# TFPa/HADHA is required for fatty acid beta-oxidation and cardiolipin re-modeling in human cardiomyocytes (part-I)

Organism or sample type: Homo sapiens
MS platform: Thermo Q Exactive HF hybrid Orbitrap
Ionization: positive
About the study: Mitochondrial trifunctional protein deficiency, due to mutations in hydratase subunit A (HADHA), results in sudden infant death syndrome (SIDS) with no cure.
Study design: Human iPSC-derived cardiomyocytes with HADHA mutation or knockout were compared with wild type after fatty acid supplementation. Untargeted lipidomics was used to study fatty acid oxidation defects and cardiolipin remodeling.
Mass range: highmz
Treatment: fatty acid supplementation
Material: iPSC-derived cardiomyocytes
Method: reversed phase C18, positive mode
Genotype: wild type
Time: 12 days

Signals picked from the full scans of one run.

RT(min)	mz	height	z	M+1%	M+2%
4.34	1355.2607	3.6e4	2	95	-
4.34	1777.0407	2.9e4	1	139	-
4.34	1377.2601	2.7e4	-	-	-
4.34	1899.4598	2.6e4	-	-	-
4.34	1691.0363	9.6e4	1	104	69
4.34	1369.2801	4.8e4	-	-	-
4.34	1379.7706	4.0e4	2	124	-
4.34	1856.9818	3.8e4	-	-	-
4.34	1895.4924	3.2e4	2	250	-
4.34	1291.7583	3.2e4	-	-	-
4.34	1842.5108	2.9e4	-	-	-
4.35	1720.0800	1.3e5	1	98	57
4.35	1817.0686	1.2e5	1	49	-
4.35	1814.5591	9.4e4	-	-	-
4.35	1839.0552	8.0e4	1	48	-
4.35	1830.0230	7.4e4	-	-	-
4.35	1808.0321	7.3e4	-	-	-
4.35	1411.7580	6.4e4	2	119	-
4.35	1836.5299	6.3e4	-	-	-
4.35	1333.4841	5.5e4	-	-	-
4.35	1787.1260	5.3e4	1	77	-
4.35	1834.0393	4.9e4	-	-	-
4.35	1728.0526	4.4e4	1	102	-
4.35	1746.0626	4.2e4	-	-	-
4.35	1847.9911	3.9e4	-	-	-
4.35	1735.0030	3.7e4	-	-	-
4.35	1778.5526	3.7e4	-	-	-
4.35	1830.5134	3.6e4	1	60	-
4.35	1381.2752	3.5e4	-	-	-
4.35	1794.5118	3.4e4	-	-	-
4.35	1332.2532	3.3e4	-	-	-
4.35	1765.5203	3.1e4	-	-	-
4.35	1747.5378	3.0e4	2	113	-
4.35	1796.9962	3.0e4	-	-	-
4.35	1333.9836	2.8e4	-	-	-
4.35	1640.0726	2.8e4	-	-	-
4.35	1781.5065	2.6e4	-	-	-
4.35	1637.0642	1.1e5	1	79	-
4.35	1669.0524	9.2e4	1	123	74
4.35	1713.0182	6.5e4	1	97	75
4.35	1615.0834	6.2e4	1	105	-
4.35	1540.3742	5.3e4	1	59	-
4.35	1889.9706	4.1e4	-	-	-
4.35	1687.0806	4.1e4	-	-	-
4.35	1249.9593	3.6e4	-	-	-
4.35	1898.9807	3.6e4	-	-	-
4.35	1820.0068	3.3e4	-	-	-
4.35	1410.7444	3.3e4	-	-	-
4.35	1807.0103	3.2e4	-	-	-
4.35	1858.9934	3.1e4	-	-	-
4.35	1384.7713	3.1e4	-	-	-
4.35	1803.5484	2.9e4	-	-	-
4.35	1600.8404	2.6e4	-	-	-
4.35	1413.7501	2.6e4	-	-	-
4.35	1752.5204	2.5e4	-	-	-
4.36	1266.7145	1.1e5	1	56	20
4.36	1233.7681	4.2e4	1	59	-
4.36	1777.5217	4.0e4	-	-	-
4.36	1389.2560	3.9e4	-	-	-
4.36	1774.0058	3.7e4	-	-	-
4.36	1294.2757	3.5e4	2	123	-
4.36	1272.8164	3.4e4	1	67	-
4.36	1996.6411	3.3e4	-	-	-
4.36	1997.1472	3.2e4	-	-	-
4.36	1752.0345	3.1e4	1	161	-
4.36	1798.5249	3.1e4	-	-	-
4.36	1986.1621	3.0e4	-	-	-
4.36	1354.7576	3.0e4	-	-	-
4.36	1511.0886	2.9e4	-	-	-
4.36	1749.0374	2.8e4	-	-	-
4.36	1323.2569	2.7e4	2	115	-
4.36	1230.7682	2.1e5	1	27	-
4.36	1706.0769	4.8e4	1	110	89
4.36	1752.0547	4.2e4	-	-	-
4.36	1571.8641	3.8e4	2	139	-
4.36	1540.8803	2.9e4	2	106	-
4.36	1576.8349	2.8e4	-	-	-
4.36	1659.0468	6.5e4	1	95	52
4.36	1250.5723	5.9e4	3	131	-
4.36	1639.0700	5.3e4	-	-	-
4.36	1611.0440	2.5e4	-	-	-
4.36	1569.8576	2.5e4	-	-	-
4.36	1254.7524	5.8e4	1	38	-
4.37	1209.7482	1.7e5	1	71	30
4.37	1265.7113	1.5e5	-	-	-
4.37	1244.7855	4.9e4	1	75	-
4.37	1602.8485	3.6e4	-	-	-
4.37	1710.0664	3.3e4	1	57	-
4.37	1543.3914	3.1e4	1	52	-
4.37	1317.7326	3.0e4	1	67	-
4.37	1601.3473	2.6e4	2	144	-
4.37	1484.3644	2.6e4	-	-	-
4.37	1539.3743	5.6e4	-	-	-
4.37	1688.0855	3.9e4	-	-	-
4.37	1369.6987	3.4e4	-	-	-
4.37	1301.6838	3.0e4	1	60	-
4.37	1777.0252	2.7e4	-	-	-
4.37	1617.0887	2.8e4	-	-	-
4.38	1271.7201	6.8e4	1	93	33
4.38	1366.6622	6.2e4	1	110	63
4.38	1539.8119	3.4e4	-	-	-
4.38	1375.6839	2.6e4	-	-	-
4.38	1391.6730	2.5e4	-	-	-
4.38	1425.6122	2.8e4	1	64	59
4.39	1365.6578	6.6e4	-	-	-
4.39	1369.6796	3.4e4	1	70	-
4.41	1254.8415	3.0e4	1	77	30
4.41	1226.8162	3.8e4	-	-	-
4.41	1232.7734	3.3e4	-	-	-
4.44	1219.7348	6.0e4	1	69	34
4.44	1241.7157	3.3e4	1	76	31
4.46	1253.7796	5.4e4	1	64	-
4.47	1275.7623	1.1e5	1	75	34
4.48	1586.1317	3.1e4	1	96	48
4.49	1663.0891	2.9e4	1	86	42
4.49	1689.1088	2.9e4	1	108	50
4.49	1711.0870	2.7e4	1	82	67
4.56	1225.7224	1.7e5	1	67	26
4.56	1691.1222	3.6e4	1	92	53
4.56	1283.6806	3.5e4	1	74	61
4.56	1565.1476	3.2e4	-	-	-
4.56	1713.1094	2.8e4	1	114	61
4.56	1587.1300	2.6e4	1	73	50
4.56	1219.7057	2.6e4	1	61	24
4.58	1579.0980	6.2e4	1	72	-
4.59	1251.7606	1.8e5	-	-	-
4.59	1602.0831	6.7e4	-	-	-
4.59	1229.7796	5.3e4	-	-	-
4.59	1227.8089	3.0e4	-	-	-
4.59	1575.0510	9.6e4	-	-	-
4.59	1594.0544	7.0e4	-	-	-
4.59	1567.0861	6.6e4	-	-	-
4.59	1607.0482	6.3e4	-	-	-
4.60	1516.0668	2.1e5	1	74	-
4.60	1511.0512	2.1e5	-	-	-
4.60	1504.5831	2.0e5	2	121	-
4.60	1534.0716	1.8e5	-	-	-
4.60	1546.0499	1.5e5	-	-	-
4.60	1520.0776	1.5e5	-	-	-
4.60	1544.0521	1.4e5	-	-	-
4.60	1855.8713	1.3e5	1	123	-
4.60	1539.0541	1.2e5	1	106	87
4.60	1530.0731	1.1e5	-	-	-
4.60	1874.8783	1.0e5	-	-	-
4.60	1523.5933	8.6e4	-	-	-
4.60	1517.5726	8.0e4	1	108	-
4.60	1597.1262	7.0e4	-	-	-
4.60	1864.8693	6.9e4	-	-	-
4.60	1561.0730	6.7e4	-	-	-
4.60	1878.8724	5.4e4	-	-	-
4.60	1924.8364	4.8e4	-	-	-
4.61	1464.1170	2.1e5	2	139	-
4.61	1485.5934	1.4e5	1	142	-
4.61	1497.5947	1.3e5	-	-	-
4.61	1469.5915	1.3e5	2	229	-
4.61	1557.1332	1.3e5	-	-	-
4.61	1499.5872	1.1e5	1	100	-
4.61	1839.8780	1.1e5	1	132	-
4.61	1436.6114	1.0e5	2	175	-
4.61	1847.8744	9.5e4	2	119	-
4.61	1480.5919	9.2e4	-	-	-
4.61	1849.3790	7.7e4	-	-	-
4.61	1960.8165	7.5e4	-	-	-
4.61	1953.8155	5.8e4	-	-	-
4.62	1462.6119	2.5e5	-	-	-
4.62	1897.5054	2.5e5	-	-	-
4.62	1795.9105	1.7e5	-	-	-
4.62	1819.3898	1.7e5	1	35	90
4.62	1442.0996	1.4e5	2	99	-
4.62	1491.5902	1.3e5	2	128	-
4.62	1467.6189	1.3e5	-	-	-
4.62	1784.9136	1.3e5	1	80	-
4.62	1832.3748	1.2e5	1	74	98
4.62	1828.8932	1.2e5	1	84	74
4.62	1844.3761	1.1e5	-	-	-
4.62	1829.3911	1.1e5	-	-	-
4.62	1936.1416	1.0e5	-	-	-
4.62	1968.8057	9.3e4	-	-	-
4.62	1957.8135	9.0e4	-	-	-
4.62	1851.8734	8.9e4	1	116	-
4.62	1703.2967	8.9e4	-	-	-
4.62	1956.1315	8.7e4	1	97	-
4.62	1448.7781	8.5e4	3	306	-
4.62	1451.1077	8.5e4	-	-	-
4.62	1474.5961	8.4e4	-	-	-
4.62	1869.8745	8.4e4	-	-	-
4.62	1700.9615	8.2e4	1	147	-
4.62	1813.3930	7.9e4	2	238	-
4.62	1478.5938	7.8e4	-	-	-
4.62	1945.8179	7.5e4	-	-	-
4.62	1711.9568	7.0e4	-	-	-
4.62	1920.8452	3.6e4	-	-	-
4.63	1446.1071	2.5e5	-	-	-
4.63	1496.1213	2.4e5	-	-	-
4.63	1757.4244	2.3e5	2	178	-
4.63	1425.1150	2.3e5	2	176	-
4.63	1896.8428	2.1e5	1	119	42
4.63	1835.8839	1.8e5	1	82	63
4.63	1432.6025	1.8e5	-	-	-
4.63	1406.9827	1.8e5	-	-	-
4.63	1662.6499	1.8e5	3	199	-
4.63	1795.4085	1.6e5	1	73	-
4.63	1916.1573	1.5e5	1	118	-
4.63	1489.5954	1.5e5	-	-	-
4.63	1784.3960	1.4e5	1	85	-
4.63	1701.6255	1.3e5	1	107	-
4.63	1429.4608	1.3e5	-	-	-
4.63	1800.4009	1.3e5	-	-	-
4.63	1787.8952	1.3e5	1	77	-
4.63	1914.8305	1.2e5	1	100	-
4.63	1452.6092	1.1e5	-	-	-
4.63	1819.8940	1.1e5	1	76	98
4.63	1681.9723	1.1e5	3	177	-
4.63	1776.3982	1.1e5	2	318	-
4.63	1803.8931	1.1e5	1	105	-
4.63	1701.2891	1.0e5	-	-	-
4.63	1804.3958	1.0e5	2	111	-
4.63	1841.3823	9.3e4	-	-	-
4.63	1793.8988	7.7e4	1	117	-
4.63	1797.8984	7.3e4	1	110	-
4.63	1929.8323	6.5e4	-	-	-
4.64	1934.8247	1.2e5	-	-	-
4.64	1499.0980	1.1e5	-	-	-
4.64	1936.4791	1.0e5	-	-	-
4.64	1916.4952	7.9e4	3	261	-
4.65	1448.4468	1.2e5	-	-	-
4.65	1965.8136	8.8e4	-	-	-
4.65	1496.5918	8.8e4	-	-	-
4.65	1483.5953	2.5e5	2	187	-
4.65	1496.1064	2.3e5	-	-	-
4.65	1487.5872	2.3e5	1	109	-
4.65	1493.1039	2.1e5	2	108	-
4.65	1468.6181	1.9e5	-	-	-
4.65	1518.5997	1.8e5	2	99	-
4.65	1586.0964	1.8e5	1	82	-
4.65	1548.0788	1.8e5	1	130	99
4.65	1838.8695	1.7e5	-	-	-
4.65	1871.9048	1.6e5	2	119	-
4.65	1481.5958	1.6e5	1	113	-
4.65	1564.1100	1.6e5	-	-	-
4.65	1870.8776	1.5e5	-	-	-
4.65	1844.8852	1.4e5	1	91	-
4.65	1882.3868	1.4e5	2	164	-
4.65	1521.6119	1.4e5	-	-	-
4.65	1860.9112	1.4e5	1	72	-
4.65	1428.3285	1.3e5	-	-	-
4.65	1833.8835	1.2e5	-	-	-
4.65	1835.3782	1.2e5	1	158	-
4.65	1984.7900	1.1e5	-	-	-
4.65	1513.5658	1.0e5	-	-	-
4.65	1731.9647	1.0e5	-	-	-
4.65	1880.3654	9.1e4	2	115	-
4.65	1879.8832	9.0e4	1	116	-
4.65	1490.5877	8.0e4	-	-	-
4.65	1536.5843	7.8e4	-	-	-
4.65	1959.8163	7.3e4	-	-	-
4.65	1913.8717	6.2e4	-	-	-
4.65	1846.3793	5.7e4	-	-	-
4.66	1533.1113	1.8e5	-	-	-
4.66	1560.5996	1.6e5	2	129	-
4.66	1608.0750	1.5e5	1	110	-
4.66	1539.0708	1.4e5	-	-	-
4.66	1848.8868	1.3e5	1	60	-
4.66	1528.0819	1.3e5	1	85	-
4.66	1542.0636	1.2e5	1	99	98
4.66	1985.8182	1.0e5	-	-	-
4.66	1555.9899	9.0e4	1	47	-
4.66	1572.0586	8.9e4	-	-	-
4.66	1451.5986	8.5e4	2	179	-
4.66	1400.0675	8.4e4	-	-	-
4.66	1578.0606	8.3e4	-	-	-
4.66	1873.8918	7.9e4	-	-	-
4.66	1751.6150	7.4e4	-	-	-
4.66	1557.5795	7.0e4	1	117	-
4.66	1858.8977	6.7e4	-	-	-
4.66	1602.0571	6.2e4	-	-	-
4.67	1558.0698	2.2e5	1	110	-
4.67	1210.8094	4.8e4	-	-	-
4.67	1604.0622	4.6e4	-	-	-
4.67	1552.0548	6.3e4	1	153	-
4.67	1650.0301	5.8e4	-	-	-
4.67	1238.7880	5.7e4	1	44	-
4.67	1584.0797	5.6e4	-	-	-
4.67	1644.0371	5.3e4	1	75	-
4.67	1523.5787	4.6e4	-	-	-
4.67	1961.8315	4.3e4	-	-	-
4.67	1910.8733	4.2e4	-	-	-
4.67	1954.8426	3.1e4	-	-	-
4.67	1218.2823	2.5e4	-	-	-
4.67	1617.0258	6.2e4	-	-	-
4.67	1619.0276	5.0e4	1	139	-
4.67	1264.7595	4.3e4	-	-	-
4.67	1667.0279	3.9e4	-	-	-
4.67	1596.5742	3.8e4	-	-	-
4.67	1255.7716	3.7e4	-	-	-
4.67	1944.8542	3.3e4	-	-	-
4.67	1592.0473	3.2e4	-	-	-
4.67	1237.7879	2.7e4	-	-	-
4.68	1295.7870	1.5e5	1	69	27
4.68	1688.9924	3.4e4	-	-	-
4.68	1915.8818	3.0e4	-	-	-
4.68	1684.0052	3.0e4	-	-	-
4.68	1670.0391	2.6e4	-	-	-
4.68	1431.0893	2.0e5	1	95	-
4.68	1660.0045	3.0e4	-	-	-
4.69	1696.0445	2.8e4	-	-	-
4.69	1535.0789	9.0e4	-	-	-
4.69	1639.0694	3.9e4	-	-	-
4.69	1619.0023	2.5e4	-	-	-
4.69	1561.0214	4.8e4	1	94	-
4.69	1485.0594	4.5e4	-	-	-
4.69	1387.0092	2.7e4	-	-	-
4.70	1510.0789	9.1e4	-	-	-
4.70	1492.0158	7.3e4	1	45	-
4.70	1484.0684	6.1e4	-	-	-
4.70	1616.0797	5.8e4	1	53	-
4.70	1490.0272	3.3e4	1	136	-
4.70	1468.0272	3.0e4	1	74	-
4.70	1956.8334	2.5e4	-	-	-
4.70	1695.0240	2.5e4	-	-	-
4.71	1273.8048	1.3e5	1	67	-
4.71	1638.0636	6.4e4	-	-	-
4.71	1540.0382	4.3e4	-	-	-
4.71	1517.0564	3.9e4	-	-	-
4.71	1270.8293	2.8e4	-	-	-
4.71	1529.0785	2.6e4	-	-	-
4.71	1965.8277	2.7e4	-	-	-
4.71	1664.0851	7.0e4	1	52	-
4.72	1589.0403	9.9e4	1	52	-
4.72	1470.0902	9.3e4	1	87	51
4.72	1518.0737	7.0e4	1	115	-
4.72	1637.0694	6.8e4	-	-	-
4.72	1457.1057	6.7e4	1	105	-
4.72	1233.7891	6.1e4	1	97	-
4.72	1648.0680	5.7e4	-	-	-
4.72	1646.0140	5.4e4	1	77	-
4.72	1641.0862	5.3e4	1	83	59
4.72	1275.8027	4.6e4	-	-	-
4.72	1631.0523	3.4e4	-	-	-
4.72	1215.7665	2.8e4	-	-	-
4.72	1658.0495	2.7e4	-	-	-
4.72	1615.0779	7.4e4	-	-	-
4.72	1563.0362	3.2e4	-	-	-
4.72	1574.0441	2.8e4	-	-	-
4.72	1593.1062	6.8e4	1	122	48
4.72	1642.9924	3.1e4	-	-	-
4.72	1587.5614	2.9e4	-	-	-
4.72	1231.7718	2.5e4	1	95	-
4.72	1587.0459	2.5e5	1	72	-
4.72	1462.0878	2.4e5	1	90	-
4.72	1409.1087	2.4e5	1	95	43
4.72	1565.0591	2.1e5	1	86	45
4.72	1543.0832	2.1e5	1	79	46
4.72	1496.1108	1.0e5	1	94	-
4.72	1446.0599	7.5e4	1	82	33
4.72	1619.1184	7.4e4	1	88	37
4.72	1645.0169	6.4e4	-	-	-
4.72	1663.0891	6.2e4	-	-	-
4.72	1428.0444	5.6e4	-	-	-
4.72	1641.1042	5.5e4	-	-	-
4.72	1520.0817	4.7e4	1	52	-
4.72	1485.1452	4.0e4	1	79	-
4.72	1547.1087	3.9e4	-	-	-
4.72	1684.0297	3.4e4	-	-	-
4.72	1630.0443	3.2e4	-	-	-
4.72	1685.0080	3.0e4	-	-	-
4.72	1549.0875	2.9e4	1	83	-
4.72	1621.0104	2.8e4	-	-	-
4.72	1728.9899	2.7e4	-	-	-
4.72	1225.7822	2.6e4	-	-	-
4.73	1577.0692	1.2e5	1	84	49
4.73	1482.1129	1.0e5	1	87	41
4.73	1542.0652	5.9e4	-	-	-
4.73	1709.0040	3.3e4	1	79	92
4.73	1540.1244	3.3e4	-	-	-
4.73	1270.8357	3.1e4	1	75	-
4.73	1817.0751	2.9e4	-	-	-
4.73	1234.2829	3.5e4	1	91	-
4.73	1264.2674	2.6e4	-	-	-
4.73	1600.0688	5.8e4	-	-	-
4.73	1581.0330	5.6e4	-	-	-
4.73	1429.0465	5.3e4	1	44	-
4.73	1605.0643	4.7e4	-	-	-
4.73	1794.0854	3.3e4	-	-	-
4.73	1654.0855	3.0e4	-	-	-
4.73	1644.0098	2.9e4	-	-	-
4.73	1798.9928	2.8e4	-	-	-
4.73	1800.1427	2.8e4	1	114	-
4.73	1767.1585	2.6e4	-	-	-
4.74	1498.0711	1.4e5	1	82	46
4.74	1210.8178	1.0e5	1	72	34
4.74	1602.0735	7.2e4	-	-	-
4.74	1562.0944	5.6e4	1	102	-
4.74	1635.1012	5.0e4	-	-	-
4.74	1247.7598	3.5e4	-	-	-
4.74	1740.0436	1.5e5	1	79	49
4.74	1772.1105	1.3e5	1	98	-
4.74	1226.8122	1.0e5	1	75	-
4.74	1589.1263	6.6e4	-	-	-
4.74	1584.0789	6.2e4	-	-	-
